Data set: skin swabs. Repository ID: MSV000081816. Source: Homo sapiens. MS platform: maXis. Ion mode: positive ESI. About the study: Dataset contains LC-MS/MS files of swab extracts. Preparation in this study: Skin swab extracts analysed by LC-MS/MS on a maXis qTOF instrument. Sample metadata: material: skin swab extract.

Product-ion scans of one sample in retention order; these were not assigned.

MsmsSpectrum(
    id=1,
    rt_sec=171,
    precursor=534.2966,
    peak_list={531.318: 354, 531.255: 377, 528.259: 451, 517.284: 628, 514.327: 405, 490.935: 525, 485.263: 337, 475.157: 337, 470.287: 354, 460.193: 337, 446.659: 759, 270.083: 542, 241.140: 759, 240.140: 348, 235.097: 365, 149.012: 342, 133.088: 554, 103.042: 999}
)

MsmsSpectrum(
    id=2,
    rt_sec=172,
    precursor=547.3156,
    peak_list={531.274: 118, 503.306: 234, 500.298: 106, 486.286: 78, 459.286: 127, 382.234: 93, 311.224: 77, 308.185: 76, 280.149: 91, 265.162: 191, 221.136: 456, 219.120: 77, 178.115: 112, 177.137: 188, 177.113: 999, 133.085: 752, 89.060: 227, 87.046: 79}
)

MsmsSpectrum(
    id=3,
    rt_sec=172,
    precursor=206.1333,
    peak_list={189.856: 131, 188.129: 999, 170.113: 324}
)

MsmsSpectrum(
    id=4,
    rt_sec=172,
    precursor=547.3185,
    peak_list={543.951: 66, 503.300: 114, 441.264: 137, 421.385: 59, 397.239: 69, 354.211: 75, 353.222: 85, 327.203: 67, 309.186: 142, 266.169: 108, 265.167: 419, 237.135: 90, 221.138: 341, 178.116: 129, 177.112: 950, 175.096: 119, 133.085: 999, 89.060: 316}
)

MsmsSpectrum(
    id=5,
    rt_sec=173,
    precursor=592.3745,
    peak_list={589.362: 197, 574.341: 151, 548.332: 255, 547.336: 999, 450.918: 77, 440.274: 91, 439.287: 79, 422.107: 94, 351.216: 177, 307.189: 197, 306.190: 76, 283.175: 126, 221.139: 101, 206.132: 97, 177.112: 439, 134.094: 85, 133.085: 419, 89.061: 192}
)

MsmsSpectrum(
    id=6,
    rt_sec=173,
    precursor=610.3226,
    peak_list={607.354: 663, 542.731: 612, 529.972: 964, 476.693: 663, 396.254: 740, 365.045: 947, 354.957: 646, 353.227: 991, 352.239: 723, 337.113: 922, 306.194: 852, 259.063: 697, 247.076: 836, 223.143: 706, 217.101: 913, 175.109: 568, 165.099: 999, 115.038: 844}
)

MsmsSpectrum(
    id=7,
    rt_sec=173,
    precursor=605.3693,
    peak_list={590.355: 146, 589.355: 340, 588.364: 999, 561.318: 78, 543.262: 81, 521.901: 67, 457.958: 64, 438.268: 193, 397.097: 88, 394.237: 151, 385.239: 72, 350.214: 455, 306.192: 276, 262.167: 68, 234.022: 68, 218.142: 80, 217.114: 76, 116.071: 99}
)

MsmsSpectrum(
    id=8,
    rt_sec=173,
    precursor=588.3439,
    peak_list={586.278: 365, 585.289: 999, 574.353: 302, 571.356: 269, 547.327: 368, 524.764: 196, 522.274: 199, 482.302: 266, 476.024: 213, 395.246: 404, 394.236: 888, 351.218: 269, 350.219: 994, 306.196: 595, 283.191: 224, 265.170: 235, 262.163: 493, 133.079: 219}
)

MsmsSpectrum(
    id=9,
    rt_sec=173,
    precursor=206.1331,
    peak_list={206.137: 999, 188.128: 149, 170.118: 142, 105.068: 105}
)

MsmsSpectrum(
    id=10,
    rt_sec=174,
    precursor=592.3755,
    peak_list={590.636: 337, 576.338: 235, 556.944: 167, 552.324: 279, 548.339: 269, 547.334: 999, 479.917: 194, 307.193: 187, 306.189: 201, 297.206: 204, 286.143: 209, 265.223: 196, 265.194: 160, 264.189: 201, 256.050: 204, 221.140: 165, 133.084: 306, 101.127: 192}
)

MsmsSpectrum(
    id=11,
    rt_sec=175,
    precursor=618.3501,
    peak_list={602.330: 838, 582.089: 612, 511.558: 588, 494.836: 765, 474.279: 540, 465.870: 604, 410.248: 669, 396.269: 556, 336.947: 508, 336.190: 669, 334.982: 548, 331.099: 806, 311.953: 822, 309.946: 693, 292.174: 999, 248.156: 798, 227.923: 685, 191.082: 572}
)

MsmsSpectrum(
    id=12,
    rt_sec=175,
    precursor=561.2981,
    peak_list={559.303: 179, 559.185: 252, 547.340: 527, 485.299: 157, 465.210: 163, 459.282: 165, 455.266: 191, 436.249: 171, 400.983: 191, 368.192: 161, 309.195: 155, 295.172: 142, 235.119: 212, 177.114: 179, 133.084: 999, 121.087: 210, 104.040: 203, 89.052: 142}
)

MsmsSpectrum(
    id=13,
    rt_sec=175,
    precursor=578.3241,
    peak_list={575.288: 164, 569.720: 142, 563.318: 146, 562.315: 616, 561.407: 109, 561.312: 999, 474.262: 162, 293.186: 117, 228.121: 134, 221.138: 293, 191.130: 113, 179.993: 142, 177.115: 163, 177.090: 117, 159.116: 134, 133.085: 371, 103.039: 535, 83.051: 153}
)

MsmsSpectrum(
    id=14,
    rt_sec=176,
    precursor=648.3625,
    peak_list={633.370: 349, 632.380: 999, 631.354: 362, 614.376: 85, 590.378: 126, 526.325: 210, 483.286: 92, 482.296: 386, 438.271: 453, 395.258: 101, 394.252: 355, 350.220: 439, 306.189: 348, 262.165: 440, 218.139: 367, 177.112: 143, 174.115: 125, 89.062: 94}
)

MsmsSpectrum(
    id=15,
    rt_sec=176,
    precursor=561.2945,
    peak_list={558.204: 616, 550.282: 877, 547.325: 980, 543.289: 579, 484.209: 597, 433.961: 887, 411.233: 915, 355.271: 793, 321.158: 868, 318.071: 747, 289.145: 635, 252.149: 663, 245.973: 625, 220.128: 682, 177.112: 719, 159.092: 999, 148.080: 822, 103.040: 700}
)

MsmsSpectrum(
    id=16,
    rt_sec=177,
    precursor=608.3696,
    peak_list={592.359: 308, 591.359: 999, 265.164: 41, 221.137: 66, 177.114: 155, 133.085: 408, 89.060: 55}
)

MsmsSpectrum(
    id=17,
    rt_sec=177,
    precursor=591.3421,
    peak_list={511.351: 113, 485.293: 120, 371.219: 107, 351.200: 123, 309.191: 216, 296.127: 116, 265.165: 366, 239.154: 110, 237.134: 111, 222.141: 159, 221.138: 139, 219.125: 143, 199.180: 128, 177.113: 999, 167.118: 106, 133.086: 588, 95.080: 119, 89.056: 261}
)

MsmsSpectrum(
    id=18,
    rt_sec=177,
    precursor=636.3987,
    peak_list={591.358: 380, 485.931: 164, 483.301: 182, 459.283: 156, 413.026: 153, 412.675: 173, 410.827: 147, 395.263: 296, 394.244: 167, 353.206: 149, 351.226: 274, 350.240: 169, 308.210: 145, 292.183: 174, 248.147: 151, 221.139: 164, 177.113: 667, 133.085: 999}
)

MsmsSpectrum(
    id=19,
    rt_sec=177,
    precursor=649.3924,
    peak_list={649.384: 135, 641.795: 69, 634.398: 75, 633.397: 249, 632.386: 999, 591.351: 71, 526.322: 72, 482.293: 322, 439.273: 170, 438.270: 366, 394.245: 587, 351.221: 88, 350.220: 789, 307.199: 79, 306.189: 335, 262.167: 154, 239.111: 71, 218.138: 119}
)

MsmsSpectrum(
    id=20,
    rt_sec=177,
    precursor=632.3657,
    peak_list={630.310: 228, 629.327: 282, 618.381: 241, 438.274: 828, 394.243: 999, 368.946: 133, 351.216: 277, 350.216: 893, 306.216: 142, 284.900: 149, 262.162: 195, 243.120: 190, 228.137: 139, 218.137: 221, 211.114: 171, 175.096: 147, 155.063: 154, 89.061: 163}
)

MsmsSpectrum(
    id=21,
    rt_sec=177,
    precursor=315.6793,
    peak_list={308.677: 447, 306.193: 268, 273.996: 251, 262.160: 242, 241.113: 326, 234.075: 276, 233.951: 272, 223.126: 435, 218.137: 272, 210.115: 301, 208.971: 268, 196.090: 301, 189.045: 623, 181.078: 376, 166.088: 280, 133.087: 999, 122.064: 456, 89.060: 765}
)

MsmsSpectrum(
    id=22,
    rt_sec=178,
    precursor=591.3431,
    peak_list={485.293: 161, 441.277: 272, 397.257: 164, 382.247: 168, 353.211: 164, 309.195: 283, 267.178: 156, 265.164: 389, 246.166: 185, 226.160: 148, 221.134: 241, 201.106: 145, 177.206: 164, 177.110: 440, 134.089: 341, 133.086: 999, 131.069: 157, 89.062: 218}
)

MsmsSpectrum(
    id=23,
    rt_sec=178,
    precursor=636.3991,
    peak_list={618.366: 309, 592.359: 726, 591.360: 999, 583.219: 172, 574.862: 177, 570.387: 203, 537.954: 167, 471.154: 212, 449.159: 167, 430.197: 167, 333.378: 247, 241.070: 188, 233.119: 214, 228.125: 231, 177.113: 184, 133.087: 549, 131.068: 280, 89.070: 203}
)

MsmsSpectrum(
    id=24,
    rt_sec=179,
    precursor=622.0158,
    peak_list={620.308: 525, 618.991: 306, 606.339: 575, 605.342: 999, 591.812: 357, 558.033: 399, 540.034: 415, 540.001: 317, 524.282: 256, 458.021: 306, 393.992: 352, 352.936: 274, 250.915: 269, 226.118: 298, 177.112: 333, 147.063: 479, 133.088: 378, 103.040: 631}
)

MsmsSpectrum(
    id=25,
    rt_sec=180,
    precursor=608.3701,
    peak_list={606.331: 618, 605.345: 411, 592.354: 397, 591.362: 999, 483.759: 286, 480.055: 227, 440.905: 216, 382.420: 274, 288.096: 224, 284.191: 196, 283.027: 232, 209.218: 263, 204.978: 199, 177.107: 297, 133.084: 305, 117.091: 288, 104.041: 230, 103.041: 319}
)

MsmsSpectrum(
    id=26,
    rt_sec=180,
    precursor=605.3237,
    peak_list={591.356: 506, 571.263: 442, 490.253: 345, 411.227: 635, 384.780: 400, 368.158: 433, 342.836: 419, 316.193: 350, 315.129: 345, 277.125: 350, 238.169: 382, 191.093: 382, 177.112: 999, 147.063: 410, 133.084: 875, 131.071: 341, 119.065: 571, 103.040: 737}
)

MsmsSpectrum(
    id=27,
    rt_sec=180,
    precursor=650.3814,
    peak_list={648.375: 999, 648.327: 411, 646.888: 669, 643.722: 425, 632.358: 402, 631.355: 678, 623.400: 411, 561.393: 425, 535.478: 393, 515.530: 321, 454.861: 325, 451.230: 353, 422.179: 583, 323.190: 389, 315.170: 506, 305.154: 411, 215.141: 429, 201.123: 371}
)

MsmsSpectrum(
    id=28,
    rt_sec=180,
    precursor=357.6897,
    peak_list={350.213: 445, 350.182: 468, 349.184: 668, 339.201: 497, 307.685: 548, 306.187: 999, 287.144: 537, 276.087: 697, 262.125: 502, 253.149: 605, 245.071: 502, 241.072: 440, 229.123: 485, 198.031: 434, 180.126: 451, 133.083: 434, 89.065: 565, 83.054: 497}
)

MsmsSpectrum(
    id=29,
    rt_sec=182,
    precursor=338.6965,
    peak_list={337.173: 384, 329.679: 358, 329.188: 999, 315.662: 367, 315.161: 607, 308.205: 291, 279.103: 367, 276.151: 330, 221.145: 412, 210.116: 319, 201.133: 372, 188.100: 265, 178.112: 404, 166.090: 658, 134.092: 361, 133.085: 959, 89.092: 257, 89.058: 725}
)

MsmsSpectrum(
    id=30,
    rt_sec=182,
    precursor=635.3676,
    peak_list={633.031: 285, 631.851: 291, 619.321: 342, 616.356: 476, 593.288: 251, 530.326: 278, 353.212: 503, 349.114: 375, 289.127: 439, 269.064: 248, 228.066: 302, 221.146: 405, 177.113: 496, 176.103: 255, 139.075: 328, 133.086: 999, 121.087: 278, 89.058: 379}
)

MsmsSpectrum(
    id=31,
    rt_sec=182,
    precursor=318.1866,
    peak_list={284.097: 218, 283.173: 147, 279.158: 173, 265.160: 175, 250.890: 201, 219.120: 161, 211.147: 152, 201.057: 152, 177.108: 175, 164.104: 166, 159.098: 157, 155.106: 145, 133.089: 545, 131.069: 213, 111.071: 304, 90.059: 199, 89.059: 999, 87.067: 271}
)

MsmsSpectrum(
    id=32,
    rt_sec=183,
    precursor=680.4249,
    peak_list={678.737: 590, 678.597: 459, 673.451: 676, 646.098: 394, 645.337: 540, 636.402: 853, 635.384: 929, 591.652: 424, 533.835: 595, 487.128: 384, 473.133: 525, 399.259: 449, 350.229: 424, 266.066: 419, 221.137: 570, 140.067: 394, 133.083: 999, 89.060: 888}
)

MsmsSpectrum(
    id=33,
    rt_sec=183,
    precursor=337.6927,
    peak_list={329.674: 426, 318.709: 434, 309.192: 418, 303.196: 573, 292.263: 704, 278.083: 606, 277.079: 434, 265.162: 737, 252.025: 655, 244.168: 999, 233.169: 426, 233.051: 548, 232.130: 819, 221.129: 565, 188.100: 926, 178.115: 721, 173.077: 475, 133.084: 958}
)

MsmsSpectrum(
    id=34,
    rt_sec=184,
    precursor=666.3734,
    peak_list={664.577: 132, 664.471: 150, 650.384: 216, 650.348: 192, 649.359: 999, 647.188: 143, 623.028: 158, 622.024: 620, 338.195: 165, 331.954: 128, 321.175: 141, 235.120: 197, 201.040: 125, 191.093: 123, 177.116: 245, 133.088: 165, 124.084: 121, 103.037: 462}
)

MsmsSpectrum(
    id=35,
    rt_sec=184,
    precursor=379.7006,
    peak_list={372.221: 324, 371.695: 378, 361.741: 324, 361.231: 439, 360.717: 911, 357.164: 374, 350.216: 587, 349.727: 332, 315.098: 324, 306.192: 801, 305.155: 724, 261.132: 785, 230.111: 359, 214.168: 332, 208.101: 381, 133.088: 816, 95.050: 397, 89.058: 999}
)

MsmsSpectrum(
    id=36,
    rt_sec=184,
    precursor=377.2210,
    peak_list={361.236: 358, 360.727: 801, 360.705: 362, 360.206: 999, 350.231: 715, 342.153: 407, 308.214: 325, 306.192: 415, 292.173: 312, 263.170: 317, 195.125: 304, 177.135: 370, 177.108: 629, 156.100: 428, 133.086: 514, 114.089: 304, 89.057: 654, 87.046: 350}
)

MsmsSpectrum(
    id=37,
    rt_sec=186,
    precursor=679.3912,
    peak_list={635.387: 202, 620.286: 223, 586.817: 322, 582.269: 223, 522.303: 215, 485.293: 436, 457.260: 197, 341.804: 208, 323.806: 223, 283.179: 213, 277.142: 265, 267.246: 215, 248.101: 218, 221.136: 314, 177.112: 623, 134.079: 223, 133.089: 999, 103.034: 195}
)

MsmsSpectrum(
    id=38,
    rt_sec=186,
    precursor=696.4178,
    peak_list={690.094: 100, 681.419: 113, 680.419: 299, 679.407: 999, 573.359: 130, 499.004: 94, 480.121: 80, 378.957: 88, 307.150: 73, 254.904: 89, 235.116: 100, 222.085: 75, 221.138: 81, 219.120: 93, 177.112: 339, 133.086: 592, 89.059: 299, 88.044: 88}
)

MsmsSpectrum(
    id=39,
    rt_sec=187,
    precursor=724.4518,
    peak_list={708.285: 627, 680.442: 588, 679.410: 656, 660.136: 705, 606.304: 637, 590.386: 637, 564.901: 578, 538.194: 568, 537.060: 725, 533.343: 695, 478.267: 558, 416.248: 656, 373.196: 793, 331.075: 764, 315.011: 999, 249.083: 676, 166.914: 803, 164.921: 744}
)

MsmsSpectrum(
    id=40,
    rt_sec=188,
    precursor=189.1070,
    peak_list={189.110: 779, 172.164: 67, 172.105: 151, 172.040: 116, 171.100: 999, 167.975: 73, 153.094: 62, 153.081: 40, 135.081: 44, 133.101: 71, 131.000: 81, 125.095: 245, 121.962: 48, 108.085: 60}
)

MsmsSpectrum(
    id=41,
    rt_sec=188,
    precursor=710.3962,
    peak_list={706.735: 373, 694.376: 343, 693.419: 620, 675.128: 406, 652.086: 328, 618.372: 247, 545.196: 313, 485.120: 265, 437.121: 394, 365.116: 247, 313.127: 262, 235.116: 468, 232.148: 402, 221.133: 295, 191.089: 306, 165.056: 332, 119.057: 383, 103.039: 999}
)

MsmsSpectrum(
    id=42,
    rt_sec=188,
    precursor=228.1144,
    peak_list={183.145: 226, 182.125: 999, 181.120: 697, 90.941: 717}
)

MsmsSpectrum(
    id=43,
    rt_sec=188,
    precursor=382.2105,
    peak_list={374.212: 578, 363.220: 404, 306.203: 446, 276.153: 543, 262.168: 386, 254.150: 351, 232.132: 345, 217.113: 345, 199.095: 595, 188.099: 369, 177.110: 724, 175.096: 609, 174.066: 359, 152.073: 366, 133.086: 908, 129.054: 407, 90.065: 376, 89.060: 999}
)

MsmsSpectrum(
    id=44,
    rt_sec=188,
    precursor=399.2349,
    peak_list={397.734: 365, 390.734: 346, 350.218: 371, 329.174: 250, 308.887: 269, 293.179: 394, 274.147: 250, 239.158: 279, 211.097: 999, 205.125: 464, 195.121: 275, 177.130: 400, 177.106: 323, 163.090: 269, 133.094: 493, 103.039: 781, 99.044: 256, 89.059: 506}
)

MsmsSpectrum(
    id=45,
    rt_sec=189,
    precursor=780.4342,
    peak_list={764.485: 571, 763.428: 629, 710.286: 752, 693.990: 444, 682.694: 285, 570.349: 605, 482.291: 509, 438.266: 999, 394.234: 401, 378.223: 289, 368.667: 336, 351.225: 370, 262.163: 359, 228.123: 463, 207.048: 382, 199.096: 278, 156.072: 285, 99.048: 343}
)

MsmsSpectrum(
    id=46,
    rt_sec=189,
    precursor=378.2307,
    peak_list={371.695: 174, 371.240: 474, 370.734: 248, 362.725: 391, 362.234: 610, 353.215: 175, 348.714: 169, 289.083: 236, 287.168: 167, 257.178: 169, 243.158: 165, 189.111: 353, 178.120: 200, 177.115: 792, 171.109: 297, 155.101: 195, 133.087: 999, 89.063: 273}
)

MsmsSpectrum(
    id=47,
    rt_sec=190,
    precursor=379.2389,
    peak_list={377.686: 187, 373.209: 315, 373.147: 256, 372.713: 181, 362.728: 299, 362.220: 386, 276.160: 203, 243.155: 423, 239.147: 180, 221.138: 213, 210.122: 204, 196.083: 172, 177.116: 411, 166.089: 199, 155.105: 171, 133.084: 999, 131.089: 235, 89.059: 478}
)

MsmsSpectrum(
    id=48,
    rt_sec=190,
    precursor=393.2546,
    peak_list={382.216: 681, 375.141: 457, 375.074: 522, 373.175: 370, 366.233: 357, 309.208: 397, 277.126: 377, 265.158: 384, 263.146: 635, 227.069: 476, 211.095: 490, 186.111: 470, 134.084: 556, 133.085: 999, 133.018: 364, 107.968: 522, 103.034: 642, 89.056: 774}
)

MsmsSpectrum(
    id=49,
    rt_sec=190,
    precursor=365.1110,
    peak_list={347.144: 356, 341.684: 465, 321.873: 297, 307.145: 336, 306.173: 331, 288.884: 351, 283.178: 406, 244.140: 257, 242.145: 435, 215.144: 326, 202.897: 396, 201.106: 366, 177.112: 999, 177.064: 277, 156.102: 391, 133.088: 460, 102.065: 445, 89.063: 579}
)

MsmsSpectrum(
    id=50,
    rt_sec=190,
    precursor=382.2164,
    peak_list={373.211: 466, 362.729: 276, 339.238: 361, 332.990: 279, 306.156: 304, 263.077: 247, 258.047: 330, 254.149: 257, 246.072: 266, 222.139: 289, 221.141: 308, 177.111: 999, 171.154: 358, 168.083: 244, 166.086: 308, 133.085: 606, 104.042: 266, 89.060: 333}
)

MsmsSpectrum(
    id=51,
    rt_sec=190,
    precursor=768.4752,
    peak_list={766.024: 308, 753.406: 294, 749.211: 999, 697.430: 426, 513.054: 328, 450.048: 713, 422.237: 601, 383.238: 517, 374.027: 308, 342.131: 573, 337.010: 454, 283.155: 552, 260.878: 573, 254.111: 433, 178.124: 426, 177.115: 587, 160.036: 622, 133.092: 887}
)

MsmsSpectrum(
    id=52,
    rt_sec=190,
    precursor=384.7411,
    peak_list={383.147: 606, 373.718: 669, 344.971: 571, 339.241: 508, 327.212: 500, 308.200: 615, 262.094: 865, 244.129: 588, 227.087: 704, 221.133: 999, 219.122: 740, 213.071: 571, 201.099: 553, 178.111: 802, 146.104: 918, 127.146: 776, 117.091: 660, 89.059: 722}
)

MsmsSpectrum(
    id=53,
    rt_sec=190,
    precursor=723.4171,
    peak_list={689.415: 572, 683.312: 644, 679.399: 644, 667.393: 540, 640.377: 685, 533.100: 516, 530.040: 709, 500.751: 596, 499.315: 644, 434.757: 540, 315.075: 572, 304.098: 854, 265.168: 524, 243.130: 887, 226.109: 693, 177.116: 999, 151.073: 668, 87.045: 789}
)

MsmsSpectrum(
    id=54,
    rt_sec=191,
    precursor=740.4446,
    peak_list={737.874: 263, 737.409: 600, 730.746: 355, 725.432: 453, 724.451: 421, 723.438: 999, 717.632: 278, 685.150: 304, 645.924: 278, 588.842: 267, 559.256: 384, 428.162: 274, 402.212: 326, 314.786: 358, 272.930: 318, 270.104: 311, 177.110: 732, 133.086: 772}
)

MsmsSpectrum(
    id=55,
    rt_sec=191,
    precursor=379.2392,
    peak_list={370.698: 260, 362.724: 486, 343.190: 245, 295.197: 260, 281.231: 219, 276.919: 253, 263.144: 294, 255.088: 343, 243.141: 403, 225.020: 256, 211.059: 279, 209.101: 234, 183.130: 260, 147.122: 426, 133.116: 302, 133.084: 358, 103.039: 999, 89.060: 298}
)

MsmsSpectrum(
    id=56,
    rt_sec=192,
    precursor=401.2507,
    peak_list={395.724: 236, 395.224: 375, 393.244: 170, 392.745: 551, 385.236: 285, 384.739: 424, 384.234: 999, 383.262: 194, 265.168: 126, 243.150: 205, 233.077: 128, 221.135: 362, 210.113: 175, 188.104: 189, 177.113: 821, 155.098: 138, 133.086: 998, 89.061: 660}
)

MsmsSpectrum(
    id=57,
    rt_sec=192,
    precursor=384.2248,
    peak_list={309.223: 85, 309.182: 81, 243.147: 79, 241.131: 89, 239.177: 90, 222.138: 123, 221.138: 106, 178.119: 102, 177.113: 524, 175.096: 112, 161.115: 80, 155.105: 106, 151.095: 95, 134.084: 103, 133.085: 999, 131.068: 197, 103.077: 79, 89.062: 522}
)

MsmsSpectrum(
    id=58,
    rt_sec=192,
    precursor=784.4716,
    peak_list={768.467: 206, 767.464: 468, 691.164: 118, 635.397: 106, 613.774: 133, 604.077: 107, 538.251: 123, 529.273: 104, 406.201: 129, 361.201: 110, 219.124: 179, 178.111: 193, 177.111: 721, 175.101: 129, 172.093: 134, 133.086: 999, 90.063: 102, 89.057: 107}
)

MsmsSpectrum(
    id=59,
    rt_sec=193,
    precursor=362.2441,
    peak_list={345.241: 242, 327.232: 236, 326.231: 999, 324.218: 242, 317.101: 298, 306.188: 210, 271.165: 217, 267.176: 236, 251.199: 298, 233.190: 314, 215.181: 359, 187.141: 226, 184.135: 317, 175.096: 210, 145.101: 220, 135.119: 262, 133.083: 310, 95.089: 239}
)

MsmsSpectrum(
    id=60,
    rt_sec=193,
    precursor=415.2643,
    peak_list={407.260: 220, 391.188: 257, 341.979: 225, 340.696: 310, 336.038: 194, 284.166: 176, 261.137: 155, 250.104: 202, 229.126: 338, 221.134: 244, 215.096: 270, 207.061: 181, 205.116: 249, 170.058: 170, 133.084: 999, 117.095: 194, 96.922: 202, 89.061: 246}
)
